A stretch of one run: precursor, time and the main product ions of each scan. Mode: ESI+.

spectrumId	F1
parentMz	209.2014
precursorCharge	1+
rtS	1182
#	m/z	Relative
1	110.0221	3.4
2	123.0036	3.0
3	134.9977	3.1
4	138.9281	30.0
5	148.9509	91.3
6	151.1136	6.3
7	152.1562	3.0
8	153.1263	11.7
9	163.0521	3.2
10	167.0018	27.2
11	167.9865	8.7
12	177.0675	5.5
13	182.0994	54.4
14	191.0370	100.0

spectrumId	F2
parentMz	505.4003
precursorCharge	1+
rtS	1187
#	m/z	Relative
1	345.2216	5.2
2	385.3156	4.8
3	418.2213	5.6
4	420.2281	5.8
5	421.0002	6.1
6	431.1330	11.6
7	445.3833	12.3
8	447.3424	11.1
9	473.4300	6.7
10	486.5867	6.4
11	487.3597	45.1
12	488.4047	7.8
13	496.1924	6.9
14	496.9812	100.0

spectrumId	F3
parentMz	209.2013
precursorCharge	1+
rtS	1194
#	m/z	Relative
1	100.1386	19.4
2	135.0547	3.5
3	139.0985	22.9
4	148.9629	67.4
5	151.0533	3.6
6	153.0953	10.1
7	165.1172	5.9
8	166.9374	45.4
9	167.8902	6.4
10	173.0861	4.4
11	181.1327	7.2
12	182.1710	56.1
13	189.9384	6.6
14	191.0260	100.0

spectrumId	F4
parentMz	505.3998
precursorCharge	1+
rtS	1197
#	m/z	Relative
1	209.0727	4.2
2	269.1191	3.4
3	283.1414	5.6
4	337.1926	3.7
5	357.1107	5.7
6	417.1751	5.7
7	431.1400	8.5
8	445.2068	6.7
9	447.1398	3.9
10	463.1921	3.6
11	486.3587	5.6
12	487.3501	46.9
13	488.4086	13.0
14	496.8664	100.0

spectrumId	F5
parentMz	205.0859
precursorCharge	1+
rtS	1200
#	m/z	Relative
1	135.1174	13.3
2	145.0100	20.3
3	149.1325	12.5
4	159.1169	22.1
5	163.1122	18.2
6	163.9685	16.9
7	205.0872	100.0

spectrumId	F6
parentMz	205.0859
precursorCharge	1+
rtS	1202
#	m/z	Relative
1	95.0186	3.1
2	104.0763	11.6
3	105.0150	5.5
4	135.1294	5.5
5	144.9402	18.0
6	147.0927	12.9
7	149.0002	100.0
8	161.0011	5.2
9	163.1156	7.3
10	164.0685	29.9
11	177.1527	8.3
12	177.9002	7.6
13	187.1753	22.9
14	188.0930	6.4

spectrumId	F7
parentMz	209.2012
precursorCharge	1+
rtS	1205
#	m/z	Relative
1	136.9951	3.0
2	139.0768	21.6
3	148.9826	91.3
4	151.0959	10.0
5	152.1290	3.2
6	153.2000	15.0
7	163.1563	8.6
8	165.9511	9.6
9	166.9706	38.0
10	167.9404	3.8
11	173.1516	2.9
12	182.2154	46.9
13	191.1647	100.0
14	192.1865	7.2

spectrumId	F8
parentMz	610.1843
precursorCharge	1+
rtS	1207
#	m/z	Relative
1	147.0659	7.3
2	149.0451	11.7
3	221.0847	32.8
4	239.0952	6.8
5	266.9995	16.1
6	281.0514	23.2
7	285.0098	16.0
8	299.0620	10.3
9	326.9662	3.8
10	355.0703	100.0
11	400.9851	16.7
12	415.0370	11.0
13	418.9958	3.2
14	489.0564	2.6

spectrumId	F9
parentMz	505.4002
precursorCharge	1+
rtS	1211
#	m/z	Relative
1	283.0869	6.3
2	297.1626	6.2
3	337.1398	4.6
4	357.1131	6.4
5	417.2934	9.0
6	421.0403	4.9
7	431.0543	12.1
8	445.1865	15.3
9	446.3658	5.8
10	447.2230	7.2
11	486.6606	9.6
12	487.3715	54.4
13	488.3097	9.7
14	496.9203	100.0

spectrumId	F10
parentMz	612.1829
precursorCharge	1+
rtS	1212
#	m/z	Relative
1	147.0658	13.6
2	149.0451	18.6
3	221.0847	40.0
4	222.0853	12.8
5	223.0812	16.2
6	266.9996	16.8
7	281.0513	24.6
8	283.0484	16.1
9	285.0101	14.5
10	355.0704	71.9
11	356.0712	54.7
12	357.0682	100.0
13	402.9826	21.7
14	417.0352	13.1

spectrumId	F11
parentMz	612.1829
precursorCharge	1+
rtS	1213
#	m/z	Relative
1	221.0526	4.3
2	223.1931	2.3
3	281.0620	4.1
4	283.0488	5.7
5	355.0685	54.6
6	356.0832	43.9
7	357.0494	100.0
8	371.1541	3.5
9	372.1932	2.1
10	373.0716	4.2
11	579.1656	6.2
12	594.4858	2.9
13	595.2688	6.0

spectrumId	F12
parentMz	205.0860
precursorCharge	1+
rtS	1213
#	m/z	Relative
1	105.0731	7.7
2	121.1015	9.9
3	135.1182	8.8
4	145.0091	13.4
5	154.8297	7.7
6	163.9684	15.8
7	205.0869	100.0

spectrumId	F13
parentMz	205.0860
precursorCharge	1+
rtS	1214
#	m/z	Relative
1	104.1159	9.0
2	105.0217	7.7
3	120.9970	5.3
4	144.8539	23.8
5	146.9630	3.1
6	149.0201	100.0
7	163.0845	6.8
8	164.0070	30.1
9	172.9139	2.6
10	187.0558	15.6
11	188.0592	5.6

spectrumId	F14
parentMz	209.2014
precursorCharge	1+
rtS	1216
#	m/z	Relative
1	100.0808	12.9
2	110.0501	3.5
3	139.0557	28.0
4	148.9747	81.5
5	150.1559	5.7
6	151.1276	6.1
7	152.0885	5.0
8	153.1119	9.1
9	163.1257	4.7
10	167.0723	33.8
11	177.2200	4.2
12	181.9795	36.2
13	190.2283	6.1
14	191.0332	100.0

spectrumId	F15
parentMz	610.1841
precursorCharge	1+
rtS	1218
#	m/z	Relative
1	147.0657	7.1
2	149.0450	11.4
3	221.0845	31.8
4	239.0951	7.3
5	266.9991	16.4
6	281.0511	21.6
7	285.0096	14.9
8	299.0619	11.0
9	326.9662	3.6
10	355.0701	100.0
11	400.9847	16.5
12	415.0367	9.9
13	418.9946	3.1
14	489.0548	2.3

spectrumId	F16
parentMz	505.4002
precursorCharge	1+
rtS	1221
#	m/z	Relative
1	151.0291	4.9
2	209.0904	4.9
3	283.1366	8.8
4	285.2676	9.0
5	337.1998	6.5
6	357.2174	7.1
7	431.1955	15.6
8	445.3033	16.0
9	447.2431	5.9
10	469.4112	5.8
11	487.2848	61.1
12	488.3087	18.2
13	496.9447	100.0
14	505.4058	19.4

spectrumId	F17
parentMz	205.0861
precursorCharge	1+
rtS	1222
#	m/z	Relative
1	93.9212	5.7
2	103.0067	5.8
3	104.0705	9.2
4	135.1186	8.2
5	137.9276	5.7
6	143.0435	6.2
7	145.0093	11.4
8	159.1176	10.1
9	163.1120	9.4
10	187.1133	10.4
11	205.0866	100.0

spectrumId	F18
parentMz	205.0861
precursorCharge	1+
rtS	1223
#	m/z	Relative
1	99.0584	10.2
2	104.1149	16.8
3	109.1292	7.6
4	130.9275	5.3
5	133.0760	8.1
6	135.0841	14.2
7	145.0275	25.4
8	149.0192	100.0
9	159.1719	9.2
10	160.9199	5.4
11	187.1876	41.3
12	188.0717	12.8

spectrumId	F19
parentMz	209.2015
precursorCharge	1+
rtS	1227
#	m/z	Relative
1	100.0961	20.1
2	120.9986	4.4
3	122.9178	4.7
4	135.0472	4.9
5	139.0561	40.3
6	148.9696	92.6
7	153.1967	11.9
8	166.1150	6.8
9	167.0392	24.5
10	172.9664	4.5
11	177.1490	4.8
12	181.2231	10.9
13	182.1928	56.3
14	191.1016	100.0

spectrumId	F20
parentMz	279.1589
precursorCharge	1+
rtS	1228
#	m/z	Relative
1	149.0235	100.0

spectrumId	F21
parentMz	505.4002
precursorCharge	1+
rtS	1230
#	m/z	Relative
1	283.0741	4.7
2	285.0475	8.2
3	297.1483	5.4
4	417.1404	5.1
5	431.2607	7.3
6	445.2589	17.1
7	447.1607	10.1
8	449.3365	16.4
9	463.2272	5.5
10	487.3490	51.6
11	488.3843	14.0
12	496.3147	7.8
13	497.0370	100.0
14	498.4238	5.3

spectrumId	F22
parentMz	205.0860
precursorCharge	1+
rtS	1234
#	m/z	Relative
1	98.8729	7.2
2	104.0704	11.2
3	121.1004	10.1
4	135.1173	13.9
5	145.0097	8.9
6	149.1325	10.7
7	159.1165	10.4
8	163.0187	9.5
9	163.1130	12.0
10	163.9687	9.9
11	177.0933	6.5
12	205.0866	100.0

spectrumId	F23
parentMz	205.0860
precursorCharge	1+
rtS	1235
#	m/z	Relative
1	96.9445	2.1
2	104.1057	11.5
3	109.0491	3.4
4	135.1699	3.7
5	145.0478	37.4
6	149.0005	100.0
7	163.0391	10.0
8	163.9215	12.8
9	177.0781	4.9
10	187.1674	13.4

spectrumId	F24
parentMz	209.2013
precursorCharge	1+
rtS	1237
#	m/z	Relative
1	86.0577	4.1
2	100.1070	16.4
3	139.0735	19.3
4	148.9476	100.0
5	151.0407	5.5
6	153.1330	11.2
7	166.0883	18.9
8	167.0469	48.9
9	167.8893	8.0
10	177.0321	7.6
11	181.0407	12.5
12	182.1639	52.5
13	190.1288	11.3
14	191.1219	95.5

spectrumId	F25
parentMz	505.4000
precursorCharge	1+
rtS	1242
#	m/z	Relative
1	271.1455	6.3
2	283.1262	6.7
3	285.1019	5.7
4	337.0924	6.9
5	413.1931	6.0
6	417.2061	7.0
7	431.2320	7.3
8	445.2415	10.7
9	447.1672	13.3
10	469.1821	6.7
11	486.6513	6.4
12	487.3706	53.1
13	488.3444	14.3
14	496.8621	100.0

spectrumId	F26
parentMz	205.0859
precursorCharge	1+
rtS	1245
#	m/z	Relative
1	104.0704	8.6
2	122.9860	7.1
3	135.1168	9.0
4	136.9972	7.7
5	145.0090	17.3
6	159.1168	12.4
7	163.9692	11.0
8	187.1135	9.5
9	205.0870	100.0

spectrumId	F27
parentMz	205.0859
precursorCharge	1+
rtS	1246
#	m/z	Relative
1	104.9063	3.9
2	108.8827	2.2
3	121.0419	5.1
4	144.0662	9.9
5	145.0667	31.8
6	149.0850	100.0
7	161.0383	7.7
8	163.1933	22.4
9	163.9592	26.0
10	165.0146	3.7
11	187.1606	16.9
12	188.1035	4.0

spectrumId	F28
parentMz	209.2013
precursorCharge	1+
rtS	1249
#	m/z	Relative
1	99.0428	6.3
2	100.0605	22.4
3	139.1045	23.5
4	149.0195	99.2
5	150.9679	8.2
6	152.0790	6.4
7	153.1087	8.2
8	163.1799	8.8
9	166.1828	13.4
10	167.0864	42.2
11	167.9872	13.8
12	182.0815	39.7
13	190.0143	8.6
14	191.0330	100.0

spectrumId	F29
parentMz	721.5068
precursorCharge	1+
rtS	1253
#	m/z	Relative
1	533.1982	11.1
2	574.4875	14.7
3	575.5002	11.6
4	636.1367	22.2
5	658.2302	11.2
6	660.9791	21.7
7	661.5876	32.1
8	662.6974	10.8
9	663.4904	50.6
10	675.6252	15.4
11	685.6277	10.6
12	702.5018	27.4
13	703.5040	100.0
14	704.5494	40.5

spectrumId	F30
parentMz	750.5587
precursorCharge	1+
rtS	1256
#	m/z	Relative
1	439.2061	3.5
2	495.2656	56.6
3	551.3289	100.0
4	607.3914	77.9
5	663.4533	19.3

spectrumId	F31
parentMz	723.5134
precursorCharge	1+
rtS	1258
#	m/z	Relative
1	353.3319	3.8
2	555.4043	3.6
3	625.5812	6.8
4	635.4187	3.7
5	638.1425	9.9
6	662.7204	7.3
7	663.4993	54.3
8	664.4287	71.9
9	665.3419	6.2
10	688.6800	4.2
11	704.5271	18.9
12	705.4601	100.0
13	706.4955	63.1
14	723.5203	38.8

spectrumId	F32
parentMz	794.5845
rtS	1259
#	m/z	Relative
1	119.1274	8.4
2	132.1382	100.0
3	138.1811	8.9
4	184.0738	61.7
5	199.9846	7.5
6	219.2449	9.3
7	271.2056	8.3
8	385.1078	9.8
9	397.0528	9.9
10	571.4587	8.9
11	576.0439	9.9
12	602.7010	9.0
13	655.5963	9.8
14	665.7540	10.1

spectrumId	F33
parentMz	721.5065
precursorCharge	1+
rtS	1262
#	m/z	Relative
1	269.1815	43.5
2	343.1557	21.3
3	489.5192	24.2
4	535.4521	19.1
5	586.2889	39.2
6	631.2838	22.0
7	657.5468	41.5
8	658.6396	27.0
9	661.3303	59.5
10	663.1567	30.9
11	685.3555	26.2
12	689.2754	21.0
13	703.6601	100.0
14	704.6731	97.5

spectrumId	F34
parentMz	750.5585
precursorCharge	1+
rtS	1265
#	m/z	Relative
1	439.2042	3.2
2	495.2660	51.5
3	551.3289	100.0
4	607.3922	74.6
5	663.4546	20.5

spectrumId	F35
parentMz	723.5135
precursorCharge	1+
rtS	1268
#	m/z	Relative
1	608.4107	7.3
2	625.5486	12.2
3	635.4623	8.7
4	638.6160	15.6
5	649.3939	7.5
6	661.9451	9.7
7	662.6765	12.7
8	663.4484	28.0
9	664.4196	48.9
10	665.4235	16.2
11	687.5947	10.0
12	704.6892	17.0
13	705.5148	100.0
14	706.4971	88.6

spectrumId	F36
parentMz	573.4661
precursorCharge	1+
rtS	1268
#	m/z	Relative
1	106.9136	42.2
2	123.0419	98.7
3	130.0537	42.5
4	133.0860	52.8
5	137.0579	70.9
6	181.0849	69.8
7	195.0997	53.2
8	240.7980	45.8
9	343.1310	76.1
10	357.1467	90.3
11	358.1607	47.7
12	399.2304	44.5
13	551.2949	46.8
14	554.3507	100.0

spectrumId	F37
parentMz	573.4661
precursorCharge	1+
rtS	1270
#	m/z	Relative
1	384.2962	14.8
2	385.2245	10.3
3	443.3374	13.4
4	485.3729	14.8
5	488.1765	14.3
6	489.3192	12.4
7	499.3496	10.6
8	513.4452	28.9
9	514.3464	10.7
10	515.3601	28.1
11	554.4918	22.7
12	555.4435	100.0
13	556.4510	43.0
14	564.4169	34.4

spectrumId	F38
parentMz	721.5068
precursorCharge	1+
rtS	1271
#	m/z	Relative
1	383.2479	15.3
2	399.3146	10.6
3	533.1644	13.8
4	623.3793	11.4
5	633.7463	16.0
6	636.5831	17.6
7	647.2946	16.9
8	659.5544	11.1
9	661.3549	56.2
10	663.5159	50.4
11	675.5378	17.8
12	685.5573	22.1
13	703.4832	100.0
14	704.5660	49.4

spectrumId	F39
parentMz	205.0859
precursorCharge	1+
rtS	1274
#	m/z	Relative
1	90.9809	7.8
2	104.0704	9.1
3	109.1018	8.6
4	110.1330	7.4
5	135.1158	11.3
6	142.1401	7.8
7	145.0097	19.6
8	159.1163	19.0
9	163.1115	8.9
10	163.9670	15.7
11	177.1284	9.7
12	187.1131	13.6
13	188.2402	7.5
14	205.0869	100.0

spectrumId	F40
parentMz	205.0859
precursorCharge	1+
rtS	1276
#	m/z	Relative
1	103.9575	2.2
2	105.0334	7.6
3	144.9850	25.2
4	147.1271	6.7
5	148.9312	100.0
6	163.9968	19.8
7	177.1878	8.1
8	187.0594	21.4
9	188.0381	8.1

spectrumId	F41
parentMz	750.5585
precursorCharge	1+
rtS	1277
#	m/z	Relative
1	115.9581	3.1
2	271.7870	3.4
3	317.0906	2.6
4	449.3316	2.5
5	465.1067	3.2
6	495.2653	57.3
7	527.7778	2.6
8	551.3290	100.0
9	595.6102	2.7
10	607.3914	72.8
11	625.5563	2.6
12	663.4545	18.0
13	669.4724	3.7
14	722.3740	3.0

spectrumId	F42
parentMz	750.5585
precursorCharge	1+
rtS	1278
#	m/z	Relative
1	607.2837	10.7
2	663.3261	100.0
3	691.8790	2.4
4	692.6758	3.7
5	731.6330	3.8
6	732.6589	10.5
7	733.6216	3.2

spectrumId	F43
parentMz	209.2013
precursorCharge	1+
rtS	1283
#	m/z	Relative
1	100.1315	11.3
2	109.0913	6.8
3	121.1033	2.9
4	123.0890	2.6
5	134.9366	2.0
6	138.9973	23.4
7	148.9454	81.0
8	151.0325	8.9
9	153.1311	9.9
10	166.9808	30.5
11	168.0496	5.5
12	177.1194	4.9
13	182.1401	42.5
14	191.0563	100.0

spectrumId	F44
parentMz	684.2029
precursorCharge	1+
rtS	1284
#	m/z	Relative
1	147.0660	11.7
2	149.0452	18.4
3	207.0329	13.0
4	221.0850	42.6
5	225.0435	18.1
6	266.9997	11.9
7	281.0516	19.0
8	285.0100	10.8
9	299.0623	8.8
10	341.0185	100.0
11	355.0707	55.5
12	359.0290	45.1
13	400.9855	15.3
14	429.0894	35.7

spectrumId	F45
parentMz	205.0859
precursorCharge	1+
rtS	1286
#	m/z	Relative
1	104.0700	9.6
2	105.0731	8.2
3	121.1011	12.9
4	135.1166	7.8
5	145.0097	22.2
6	149.1327	9.7
7	159.1169	14.7
8	163.1125	21.2
9	163.9680	15.9
10	177.1269	11.7
11	177.1472	7.0
12	187.1122	18.4
13	187.1471	6.6
14	205.0865	100.0

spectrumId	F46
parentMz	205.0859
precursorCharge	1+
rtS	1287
#	m/z	Relative
1	81.0521	4.1
2	86.9965	3.3
3	104.0659	10.0
4	105.0683	4.8
5	121.0311	3.6
6	135.0188	13.5
7	144.9860	17.9
8	147.0645	2.3
9	149.0357	100.0
10	163.1016	13.8
11	163.9656	23.5
12	187.1433	21.7
13	188.1501	13.1

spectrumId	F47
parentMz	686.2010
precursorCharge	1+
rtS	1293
#	m/z	Relative
1	149.0451	38.9
2	221.0845	61.8
3	225.0434	27.8
4	341.0178	98.0
5	342.0182	53.1
6	343.0156	100.0
7	355.0704	53.3
8	356.0705	30.1
9	357.0680	57.6
10	359.0291	46.1
11	360.0284	24.2
12	361.0265	44.8
13	429.0889	26.1
14	431.0878	40.8

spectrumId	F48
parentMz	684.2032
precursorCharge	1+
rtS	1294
#	m/z	Relative
1	147.0659	9.5
2	149.0452	19.7
3	207.0326	13.2
4	221.0848	41.0
5	225.0434	16.9
6	239.0952	7.7
7	266.9994	10.6
8	281.0514	19.1
9	285.0099	10.5
10	341.0183	100.0
11	355.0704	56.1
12	359.0288	46.0
13	400.9853	14.3
14	429.0891	33.2

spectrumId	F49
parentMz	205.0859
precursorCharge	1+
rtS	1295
#	m/z	Relative
1	104.0693	10.0
2	105.0743	8.0
3	128.0549	7.4
4	135.1171	11.2
5	145.0103	18.6
6	146.0131	12.1
7	149.1326	10.7
8	159.1172	12.3
9	163.0749	8.4
10	163.1118	14.2
11	163.9680	12.2
12	177.1273	8.7
13	198.2533	7.9
14	205.0865	100.0

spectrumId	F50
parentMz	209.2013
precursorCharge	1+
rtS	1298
#	m/z	Relative
1	100.0508	15.4
2	121.1390	3.5
3	135.0772	3.7
4	139.0450	29.8
5	149.0704	81.5
6	152.0498	5.8
7	153.1439	4.3
8	166.1020	5.8
9	167.0484	34.4
10	167.9504	11.4
11	177.1324	4.7
12	182.1102	53.0
13	191.0699	100.0
14	192.0673	9.1

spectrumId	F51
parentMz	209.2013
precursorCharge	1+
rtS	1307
#	m/z	Relative
1	100.0692	12.5
2	123.0623	2.4
3	148.9566	69.1
4	151.0910	9.7
5	152.1519	6.5
6	163.1214	2.7
7	167.0627	32.1
8	168.0632	5.5
9	173.1348	3.7
10	176.9531	4.9
11	182.1626	40.5
12	191.0223	100.0
13	192.0857	6.5

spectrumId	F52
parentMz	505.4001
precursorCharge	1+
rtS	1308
#	m/z	Relative
1	269.1681	7.5
2	283.0572	7.0
3	285.1421	7.5
4	357.1017	14.3
5	417.3013	8.1
6	421.2176	7.6
7	431.1578	14.2
8	445.2983	17.6
9	447.2629	10.3
10	469.5384	10.3
11	487.3167	78.2
12	488.3537	22.4
13	496.0275	13.4
14	496.9995	100.0

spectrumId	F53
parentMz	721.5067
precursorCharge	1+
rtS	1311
#	m/z	Relative
1	591.2712	8.4
2	606.5859	8.7
3	633.5986	11.4
4	636.1881	13.9
5	661.5051	24.7
6	663.6260	26.6
7	675.5786	7.1
8	677.4461	6.1
9	685.5481	12.2
10	691.9048	5.7
11	702.5612	15.9
12	703.5934	57.7
13	704.5837	24.1
14	721.5167	100.0

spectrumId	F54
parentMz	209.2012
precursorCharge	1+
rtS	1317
#	m/z	Relative
1	100.1400	8.8
2	135.0689	3.2
3	139.1266	27.3
4	148.9153	66.2
5	151.1716	3.3
6	152.0444	6.3
7	164.8827	3.1
8	167.0896	34.8
9	173.0436	3.5
10	177.1230	8.1
11	181.1261	6.0
12	182.0848	44.9
13	191.0054	100.0
14	192.1408	3.9

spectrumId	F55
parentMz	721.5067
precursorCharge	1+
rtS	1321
#	m/z	Relative
1	464.4879	10.5
2	465.2941	21.5
3	551.6020	29.6
4	591.2094	10.3
5	633.5131	13.3
6	636.2622	10.9
7	660.7959	12.2
8	661.5250	42.2
9	662.6267	11.1
10	663.5544	60.6
11	675.5467	12.7
12	702.5936	21.2
13	703.5527	100.0
14	704.5560	39.3

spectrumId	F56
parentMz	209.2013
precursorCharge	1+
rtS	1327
#	m/z	Relative
1	139.0767	44.2
2	148.9896	79.1
3	150.0630	3.5
4	151.0370	5.2
5	152.1144	15.7
6	153.1919	2.9
7	163.2014	16.5
8	165.1966	9.6
9	166.0747	9.1
10	167.0062	47.3
11	168.0111	5.3
12	177.1715	3.8
13	190.9545	100.0
14	192.1474	4.7

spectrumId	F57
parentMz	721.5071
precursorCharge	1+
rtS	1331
#	m/z	Relative
1	465.2752	17.6
2	483.4101	9.7
3	533.4490	10.2
4	551.5480	13.0
5	633.4688	14.1
6	636.3033	13.9
7	660.7499	11.6
8	661.5482	54.8
9	662.9117	13.9
10	663.6527	51.1
11	685.7025	14.5
12	702.6393	26.2
13	703.5796	100.0
14	704.6257	34.8

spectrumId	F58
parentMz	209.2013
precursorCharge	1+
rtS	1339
#	m/z	Relative
1	100.1332	17.4
2	113.1392	5.8
3	139.0605	39.6
4	148.9981	89.8
5	150.0668	5.4
6	151.1959	7.6
7	153.1512	17.2
8	163.1259	6.2
9	167.0294	55.0
10	168.0395	7.6
11	177.1681	6.6
12	181.2322	6.2
13	190.9907	100.0
14	191.8101	10.5

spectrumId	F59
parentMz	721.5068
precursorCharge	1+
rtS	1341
#	m/z	Relative
1	465.3500	6.7
2	559.3613	6.7
3	591.0943	7.2
4	633.3209	8.3
5	636.3929	12.9
6	658.3832	9.8
7	660.8361	7.9
8	661.5134	28.1
9	663.5707	38.7
10	685.6356	9.2
11	702.7501	23.0
12	703.5854	57.4
13	704.6347	19.5
14	721.5015	100.0

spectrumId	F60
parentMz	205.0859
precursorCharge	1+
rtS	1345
#	m/z	Relative
1	104.0703	14.5
2	105.0746	7.8
3	121.1023	9.0
4	135.1167	13.8
5	145.0106	18.9
6	149.1325	11.1
7	159.1177	8.9
8	163.0762	9.5
9	163.1118	15.0
10	163.9678	9.4
11	187.1129	11.3
12	205.0869	100.0

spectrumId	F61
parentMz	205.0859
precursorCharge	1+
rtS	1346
#	m/z	Relative
1	104.1076	8.1
2	105.0367	6.8
3	124.1567	2.2
4	134.8624	5.6
5	145.0196	29.8
6	147.1012	3.3
7	148.9734	100.0
8	160.0181	2.9
9	163.1854	9.4
10	163.9265	17.5
11	187.8819	2.7

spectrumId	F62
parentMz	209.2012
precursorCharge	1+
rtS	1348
#	m/z	Relative
1	100.1010	15.4
2	137.1457	4.3
3	139.0974	29.6
4	148.9604	95.5
5	151.0409	6.3
6	152.1871	9.5
7	153.1500	12.7
8	163.1678	4.7
9	166.1399	6.0
10	166.9922	37.4
11	167.9534	6.2
12	177.1621	5.3
13	182.2162	59.5
14	191.0909	100.0

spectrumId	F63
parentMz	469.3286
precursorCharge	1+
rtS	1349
#	m/z	Relative
1	213.2434	2.3
2	283.0804	3.9
3	297.3419	4.2
4	329.2173	22.4
5	409.2055	26.0
6	410.1979	100.0
7	411.3929	14.2
8	427.3959	4.0
9	428.2402	8.0
10	433.5167	3.5
11	450.3936	15.2
12	451.3985	32.8
13	452.3701	16.3
14	460.8518	13.4

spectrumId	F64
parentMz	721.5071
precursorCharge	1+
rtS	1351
#	m/z	Relative
1	465.2196	9.1
2	537.3735	9.4
3	633.4677	8.6
4	636.1126	13.4
5	643.4590	7.0
6	660.7835	17.5
7	661.4087	28.3
8	663.3964	67.5
9	675.3503	8.6
10	685.6446	11.9
11	702.6639	29.8
12	703.5683	100.0
13	704.5365	40.0
14	712.2863	7.0

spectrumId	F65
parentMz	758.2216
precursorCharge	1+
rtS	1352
#	m/z	Relative
1	147.0659	26.0
2	149.0451	39.3
3	184.0737	13.6
4	207.0327	13.9
5	221.0848	45.3
6	225.0433	18.4
7	281.0513	100.0
8	299.0620	43.9
9	326.9662	14.2
10	341.0182	72.0
11	355.0703	40.7
12	359.0287	33.3
13	415.0370	50.2
14	429.0891	16.3

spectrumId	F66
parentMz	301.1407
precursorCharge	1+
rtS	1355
#	m/z	Relative
1	123.1447	12.9
2	196.9170	20.7
3	240.2536	32.9
4	241.0874	30.9
5	242.0925	20.2
6	255.2061	21.0
7	256.2739	10.5
8	257.3053	10.2
9	259.1612	33.7
10	260.0294	18.4
11	272.0141	14.5
12	282.3114	12.4
13	283.3033	100.0
14	284.2231	28.7

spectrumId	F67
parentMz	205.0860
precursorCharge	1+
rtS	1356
#	m/z	Relative
1	104.1299	11.2
2	105.0952	6.2
3	121.0467	3.4
4	131.1057	4.5
5	135.1636	8.5
6	145.0329	22.5
7	148.1011	4.7
8	148.9721	100.0
9	161.0860	2.5
10	163.0312	12.7
11	163.8971	61.1
12	173.1799	2.2
13	187.2002	11.0

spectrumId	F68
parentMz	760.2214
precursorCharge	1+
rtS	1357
#	m/z	Relative
1	147.0657	35.7
2	149.0450	60.9
3	184.0735	69.5
4	221.0846	56.2
5	281.0511	100.0
6	282.0517	39.4
7	283.0485	49.6
8	299.0620	50.2
9	341.0181	56.4
10	342.0180	31.1
11	343.0161	45.2
12	355.0710	29.1
13	357.0688	29.2
14	417.0350	49.9

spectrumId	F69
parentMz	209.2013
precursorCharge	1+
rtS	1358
#	m/z	Relative
1	83.0931	2.8
2	113.0434	2.7
3	133.0397	4.0
4	139.1504	32.0
5	148.9925	63.2
6	151.1121	2.9
7	153.0291	10.0
8	166.2156	6.3
9	167.0950	46.6
10	167.9891	3.3
11	173.0704	4.5
12	181.1201	2.9
13	182.1764	35.3
14	191.0516	100.0

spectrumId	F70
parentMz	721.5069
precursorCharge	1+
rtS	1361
#	m/z	Relative
1	441.3997	9.1
2	497.4687	8.0
3	633.6122	9.5
4	636.6097	15.1
5	647.6949	7.8
6	660.7745	9.0
7	661.4835	32.6
8	662.2971	15.3
9	663.5486	50.7
10	675.7053	7.9
11	685.7457	14.8
12	702.6839	39.4
13	703.6353	100.0
14	704.6506	38.0

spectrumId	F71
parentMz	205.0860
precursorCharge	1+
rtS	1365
#	m/z	Relative
1	104.0709	8.2
2	105.0741	9.9
3	121.1009	10.5
4	145.0096	22.0
5	149.1331	11.5
6	159.1159	8.6
7	163.0749	9.1
8	163.1128	12.7
9	163.9691	12.9
10	177.1284	10.5
11	178.0085	6.6
12	187.1126	7.7
13	201.0886	6.3
14	205.0867	100.0

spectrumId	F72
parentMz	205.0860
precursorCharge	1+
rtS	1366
#	m/z	Relative
1	104.0813	15.5
2	105.0439	3.5
3	123.0887	4.2
4	141.1828	3.9
5	145.0606	19.4
6	148.9434	100.0
7	161.0766	6.9
8	162.1846	3.9
9	163.1416	11.1
10	163.9596	39.3
11	176.0787	2.7
12	176.9808	13.7
13	187.1055	13.1

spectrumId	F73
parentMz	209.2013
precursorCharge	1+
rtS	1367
#	m/z	Relative
1	95.0954	4.2
2	109.8645	3.3
3	124.1202	5.2
4	139.1753	26.8
5	148.9846	67.7
6	149.8254	4.8
7	152.1304	4.1
8	153.0778	21.6
9	162.9888	5.0
10	167.0283	38.4
11	181.0832	4.8
12	182.1421	52.1
13	191.0530	100.0
14	192.0899	4.7

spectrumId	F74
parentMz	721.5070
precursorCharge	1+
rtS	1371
#	m/z	Relative
1	575.4738	8.1
2	606.6149	8.0
3	633.4785	11.8
4	634.7725	9.8
5	636.2684	16.3
6	647.4956	8.5
7	660.7721	9.7
8	661.5228	22.6
9	663.5138	40.3
10	685.5601	16.0
11	686.6445	9.4
12	702.6733	33.1
13	703.6097	100.0
14	704.6316	31.9

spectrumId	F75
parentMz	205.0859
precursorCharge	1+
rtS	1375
#	m/z	Relative
1	104.0707	7.7
2	105.0726	7.7
3	121.1017	8.7
4	135.1164	12.2
5	145.0098	22.0
6	146.0118	13.5
7	149.1331	11.2
8	154.8568	7.2
9	159.1172	10.9
10	163.0205	11.4
11	163.1123	17.6
12	163.9682	18.9
13	187.1114	13.1
14	205.0874	100.0

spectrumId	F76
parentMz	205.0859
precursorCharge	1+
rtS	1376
#	m/z	Relative
1	104.0878	11.0
2	105.0728	13.1
3	121.1427	4.9
4	123.0882	3.8
5	127.1660	2.7
6	135.1426	9.4
7	145.1241	23.0
8	146.9967	2.2
9	147.9499	8.1
10	148.9246	100.0
11	162.9795	4.0
12	163.9133	30.3
13	177.2061	12.4
14	187.1556	15.2

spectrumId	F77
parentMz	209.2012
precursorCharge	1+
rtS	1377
#	m/z	Relative
1	125.1041	4.9
2	126.0561	3.1
3	139.0526	37.0
4	148.9389	68.3
5	153.0758	13.8
6	163.1816	9.9
7	166.1375	10.1
8	167.0916	32.7
9	167.9962	6.3
10	177.1485	3.9
11	182.1571	68.3
12	190.1624	7.8
13	191.1634	100.0
14	192.1824	10.8

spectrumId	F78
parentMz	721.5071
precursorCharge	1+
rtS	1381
#	m/z	Relative
1	465.4136	7.9
2	633.4371	14.9
3	647.3067	9.7
4	660.6482	12.0
5	661.5173	44.2
6	662.7730	17.4
7	663.6450	43.6
8	675.6780	11.0
9	685.6592	10.8
10	686.6724	15.6
11	689.6759	11.1
12	702.7094	47.2
13	703.6455	100.0
14	704.6676	24.4

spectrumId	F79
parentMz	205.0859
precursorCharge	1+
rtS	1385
#	m/z	Relative
1	105.0743	13.3
2	135.1167	11.6
3	145.0101	16.5
4	146.0032	11.0
5	146.0113	11.6
6	147.9322	7.6
7	149.1321	15.9
8	154.1097	9.6
9	159.1172	12.6
10	163.0203	9.1
11	163.1120	28.3
12	163.9680	14.0
13	187.1135	12.0
14	205.0871	100.0

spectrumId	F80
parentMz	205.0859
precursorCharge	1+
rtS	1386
#	m/z	Relative
1	104.1155	19.2
2	119.1148	3.9
3	135.0667	6.3
4	144.0052	3.2
5	145.0781	31.1
6	149.0308	100.0
7	163.9694	49.0
8	177.0841	7.0
9	187.1711	26.5
10	188.1060	10.6

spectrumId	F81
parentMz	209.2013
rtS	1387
#	m/z	Relative
1	110.0989	5.3
2	113.0952	6.3
3	121.1091	6.2
4	123.0672	3.1
5	139.0938	26.8
6	148.9861	70.0
7	151.1179	8.9
8	153.0926	14.6
9	163.1975	7.6
10	166.9013	36.3
11	173.1728	2.9
12	177.1936	4.4
13	190.9949	100.0
14	192.1155	14.9

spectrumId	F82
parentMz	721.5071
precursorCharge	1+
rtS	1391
#	m/z	Relative
1	373.4574	9.2
2	633.5776	9.3
3	636.2834	9.8
4	643.6410	8.3
5	660.7484	12.3
6	661.5627	52.1
7	662.5409	9.0
8	663.5273	33.1
9	665.4005	9.9
10	685.5621	16.3
11	686.6956	14.5
12	702.7111	36.3
13	703.6733	100.0
14	704.6812	20.8

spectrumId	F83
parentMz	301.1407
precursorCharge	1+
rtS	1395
#	m/z	Relative
1	123.1471	17.6
2	189.1550	12.5
3	201.0175	10.3
4	213.1985	21.1
5	240.2964	30.2
6	241.2643	37.3
7	242.1306	18.9
8	243.0679	10.7
9	255.1603	40.6
10	259.2441	24.8
11	260.0687	15.5
12	269.2968	14.1
13	283.1216	100.0
14	284.2231	15.8

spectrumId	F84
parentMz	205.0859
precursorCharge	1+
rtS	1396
#	m/z	Relative
1	104.0493	13.7
2	104.9064	12.5
3	121.1042	4.3
4	134.9778	6.9
5	144.9328	42.5
6	148.9764	100.0
7	163.0235	5.3
8	163.8734	26.0
9	169.1227	2.7
10	177.1581	5.3
11	186.9668	26.1

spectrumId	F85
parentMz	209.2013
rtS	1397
#	m/z	Relative
1	100.0267	10.0
2	121.0237	4.9
3	139.0056	32.8
4	148.9958	71.1
5	151.0407	5.3
6	152.0092	7.4
7	153.0539	10.1
8	163.0706	5.6
9	166.1675	5.8
10	166.9434	39.7
11	168.0335	4.6
12	177.1000	5.3
13	182.0872	56.6
14	191.0352	100.0

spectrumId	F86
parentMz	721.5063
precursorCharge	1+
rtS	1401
#	m/z	Relative
1	633.6168	13.1
2	634.7134	9.6
3	636.4729	8.5
4	660.7559	14.3
5	661.5768	29.4
6	662.5842	11.2
7	663.6155	28.9
8	675.6140	9.5
9	685.5631	11.8
10	686.4500	8.4
11	689.7498	10.9
12	702.7277	34.8
13	703.6551	100.0
14	704.6864	26.2

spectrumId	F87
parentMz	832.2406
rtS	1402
#	m/z	Relative
1	147.0658	9.9
2	149.0451	15.0
3	221.0847	38.7
4	225.0431	8.7
5	239.0953	8.1
6	281.0513	41.3
7	285.0100	7.1
8	299.0619	17.8
9	341.0181	20.8
10	355.0703	100.0
11	359.0285	9.6
12	400.9855	8.4
13	415.0369	22.9
14	429.0889	10.0

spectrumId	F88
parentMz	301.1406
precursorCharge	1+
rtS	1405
#	m/z	Relative
1	171.0582	19.8
2	215.1753	13.0
3	227.0557	19.2
4	239.1973	13.7
5	240.2032	47.3
6	241.0777	32.4
7	242.0694	41.9
8	245.1150	19.8
9	255.1906	35.7
10	259.0434	22.8
11	259.9472	17.8
12	282.9994	100.0
13	284.1837	39.4
14	301.1417	32.8

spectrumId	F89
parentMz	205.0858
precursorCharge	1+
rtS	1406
#	m/z	Relative
1	104.1227	8.8
2	107.0143	5.4
3	109.0889	6.0
4	123.1404	7.5
5	130.8898	5.3
6	145.0273	14.2
7	147.0033	3.0
8	149.0090	100.0
9	161.1463	6.8
10	163.0439	15.1
11	164.0129	18.4
12	167.9621	4.9
13	177.0883	28.4

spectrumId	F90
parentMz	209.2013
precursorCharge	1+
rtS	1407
#	m/z	Relative
1	100.1243	15.2
2	110.1043	6.6
3	137.1574	3.1
4	139.0843	37.0
5	149.0303	56.2
6	152.1722	8.6
7	153.1685	4.8
8	163.0868	4.2
9	167.0199	41.8
10	167.9081	3.6
11	177.0393	4.6
12	182.1052	35.8
13	190.0743	7.0
14	191.0251	100.0

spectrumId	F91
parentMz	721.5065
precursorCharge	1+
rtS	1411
#	m/z	Relative
1	97.1008	66.8
2	123.1172	100.0
3	154.9990	42.5
4	167.1934	46.3
5	197.0784	65.4
6	228.8620	44.9
7	247.2734	41.3
8	263.9157	47.7
9	269.2491	47.3
10	371.1607	85.3
11	372.1656	66.7
12	494.3974	47.3
13	581.6534	47.2
14	661.4398	49.4

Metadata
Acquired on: LTQ Velos ETD
Method: LC-MS/MS lipidomics positive mode
Run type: blank
Data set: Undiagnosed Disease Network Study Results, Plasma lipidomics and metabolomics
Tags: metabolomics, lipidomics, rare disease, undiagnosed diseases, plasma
